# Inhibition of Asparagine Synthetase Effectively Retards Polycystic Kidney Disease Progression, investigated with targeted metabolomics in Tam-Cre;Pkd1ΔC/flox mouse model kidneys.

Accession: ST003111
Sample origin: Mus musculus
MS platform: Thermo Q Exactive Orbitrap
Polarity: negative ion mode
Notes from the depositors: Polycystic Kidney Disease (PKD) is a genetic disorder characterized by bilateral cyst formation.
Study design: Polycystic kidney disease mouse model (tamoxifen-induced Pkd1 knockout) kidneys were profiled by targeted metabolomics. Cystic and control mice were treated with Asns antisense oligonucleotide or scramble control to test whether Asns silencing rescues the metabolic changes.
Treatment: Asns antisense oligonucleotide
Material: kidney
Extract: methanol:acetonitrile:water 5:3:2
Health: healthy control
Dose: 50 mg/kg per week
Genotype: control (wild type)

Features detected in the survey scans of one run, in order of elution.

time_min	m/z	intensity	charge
3.83	172.958	1.5e5	-
3.83	237.871	1.5e5	-
3.83	234.872	1.4e5	-
3.83	482.349	1.2e5	1
3.83	339.003	1.2e5	-
3.83	171.139	2.6e5	1
3.83	239.871	9.8e4	-
3.84	608.357	2.9e5	1
3.84	271.228	8.7e4	-
3.84	602.347	6.5e5	1
3.84	564.331	2.6e5	1
3.84	634.373	2.6e5	1
3.84	588.331	2.4e5	1
3.84	378.241	1.3e5	-
3.84	552.331	1.1e5	1
3.85	580.363	2.2e5	1
3.85	580.326	1.8e5	1
3.85	604.326	1.3e5	1
3.85	269.212	8.5e4	-
3.85	185.155	7.2e4	-
3.86	96.970	2.3e5	-
3.86	196.910	6.5e4	-
3.87	648.388	1.4e5	-
3.87	94.981	5.1e5	-
3.87	176.895	7.8e4	-
3.87	199.170	1.0e5	1
3.87	348.001	8.6e4	-
3.88	195.906	7.4e5	-
3.88	80.917	4.4e5	-
3.88	192.911	2.7e5	-
3.88	273.883	1.0e5	-
3.89	118.927	2.1e5	-
3.90	136.892	7.9e5	-
3.90	272.883	4.9e5	-
3.90	620.393	9.0e4	1
3.91	94.981	5.7e5	-
3.91	594.341	1.6e5	1
3.91	176.895	6.3e4	-
3.92	272.820	7.6e4	1
3.93	94.981	5.3e5	-
3.93	218.852	1.7e5	1
3.93	117.929	7.9e5	-
3.93	136.892	6.7e5	-
3.94	217.854	7.0e5	-
3.94	115.051	1.2e5	-
3.94	296.829	2.5e5	-
3.94	74.025	1.7e5	-
3.94	296.835	6.6e4	-
3.95	196.895	6.5e4	-
3.95	126.965	5.0e5	-
3.95	341.796	6.4e4	-
3.96	195.906	4.6e5	-
3.96	214.859	3.2e5	-
3.96	234.820	1.0e5	-
3.96	80.917	4.4e5	-
3.96	334.797	2.0e5	-
3.97	338.795	2.4e5	-
3.97	316.779	6.6e5	1
3.97	94.981	5.6e5	-
3.97	89.024	2.1e5	1
3.98	292.837	4.1e5	1
3.98	337.797	2.3e5	-
3.98	372.808	2.1e5	1
3.98	161.100	1.3e5	-
3.98	394.756	9.6e4	1
3.98	78.919	4.2e5	-
3.98	106.041	2.5e5	-
3.98	339.796	1.6e5	-
3.98	336.796	1.3e5	-
3.99	80.917	4.4e5	-
3.99	256.846	3.7e5	-
3.99	342.798	1.3e5	-
4.00	338.761	7.1e4	-
4.00	314.785	1.1e5	-
4.01	117.929	6.4e5	-
4.01	126.965	4.8e5	-
4.01	340.796	3.5e5	-
4.01	162.893	2.8e5	-
4.02	191.020	1.4e5	-
4.02	159.894	1.8e5	-
4.03	257.846	8.4e4	-
4.04	156.895	1.6e5	-
4.05	126.965	4.6e5	-
4.05	80.917	4.3e5	-
4.06	151.040	1.7e5	-
4.06	156.895	1.6e5	-
4.07	109.041	1.2e5	-
4.09	126.965	4.5e5	-
4.10	109.041	1.4e5	-
4.10	121.030	6.4e4	-
4.11	106.041	3.9e5	-
4.11	68.014	1.0e5	-
4.12	192.911	1.7e5	-
4.13	89.024	1.9e5	-
4.13	178.903	7.2e4	-
4.14	228.932	6.5e4	-
4.14	195.906	4.8e5	-
4.14	204.971	1.9e5	-
4.14	112.986	1.5e5	-
4.14	181.009	1.3e5	-
4.14	310.935	9.7e4	-
4.15	99.006	3.0e5	-
4.15	109.041	1.7e5	-
4.15	246.981	1.1e5	-
4.15	162.960	8.2e4	-
4.15	176.984	7.4e4	-
4.15	352.945	6.5e4	-
4.15	376.907	6.4e4	-
4.15	270.942	1.0e5	-
4.16	117.929	4.4e5	-
4.16	286.974	8.0e4	-
4.16	74.025	2.1e5	-
4.16	100.986	1.0e5	-
4.16	142.020	7.8e4	-
4.17	121.030	7.8e4	-
4.18	117.929	4.1e5	-
4.18	114.934	1.8e5	-
4.20	80.917	4.0e5	-
4.22	106.041	4.0e5	1
4.22	68.014	2.2e5	-
4.23	126.965	4.2e5	-
4.23	80.917	4.0e5	-
4.24	94.981	3.6e5	-
4.25	126.965	4.1e5	-
4.25	106.041	4.0e5	-
4.25	109.041	2.2e5	-
4.25	74.025	2.1e5	-
4.25	141.017	7.9e5	-
4.25	192.911	1.2e5	-
4.25	121.030	8.0e4	-
4.26	80.917	3.9e5	-
4.26	74.025	2.2e5	-
4.26	89.024	1.9e5	-
4.28	121.030	8.1e4	-
4.28	114.934	1.6e5	-
4.28	126.965	4.5e5	-
4.29	162.893	2.1e5	-
4.29	89.024	2.0e5	-
4.29	132.923	1.2e5	-
4.29	124.052	8.7e4	-
4.29	107.025	6.2e4	-
4.31	109.041	2.4e5	-
4.31	97.041	2.0e5	-
4.31	75.009	1.5e5	-
4.31	107.025	6.6e4	-
4.32	74.025	2.5e5	-
4.32	86.025	1.3e5	-
4.32	121.030	7.8e4	-
4.32	80.917	4.2e5	-
4.32	162.893	2.0e5	-
4.34	65.015	1.6e5	1
4.34	126.965	4.3e5	-
4.34	80.917	3.9e5	-
4.36	132.923	1.2e5	-
4.36	122.036	6.4e4	-
4.37	89.024	1.8e5	-
4.37	116.035	7.0e4	-
4.37	86.025	1.5e5	-
4.38	68.014	3.1e5	-
4.38	162.893	2.0e5	-
4.38	75.009	1.8e5	-
4.38	92.025	1.2e5	-
4.38	141.017	6.3e5	-
4.38	117.929	3.3e5	-
4.38	114.934	1.4e5	-
4.38	99.020	1.3e5	-
4.39	80.917	3.9e5	-
4.39	115.051	2.4e5	-
4.40	141.017	6.1e5	-
4.40	78.919	3.9e5	-
4.40	132.923	1.8e5	-
4.40	121.030	8.8e4	-
4.42	86.025	1.5e5	-
4.42	134.895	3.6e5	-
4.42	109.041	2.1e5	-
4.43	69.009	9.1e4	-
4.43	107.025	6.3e4	-
4.43	86.025	1.5e5	-
4.43	121.030	8.5e4	-
4.44	141.017	5.8e5	-
4.45	126.965	4.5e5	-
4.45	98.025	2.5e5	-
4.45	99.020	1.4e5	-
4.45	113.036	1.3e5	1
4.46	80.917	4.0e5	-
4.46	94.981	3.0e5	-
4.46	121.030	8.6e4	-
4.46	78.919	4.1e5	-
4.46	132.923	1.6e5	-
4.46	120.032	1.5e5	-
4.47	141.017	5.6e5	-
4.47	97.041	1.8e5	-
4.47	86.025	1.5e5	-
4.47	74.025	2.8e5	-
4.47	124.052	7.6e4	-
4.48	97.041	1.7e5	-
4.49	117.929	3.1e5	-
4.49	74.025	2.7e5	-
4.49	89.024	1.9e5	-
4.50	115.051	2.7e5	-
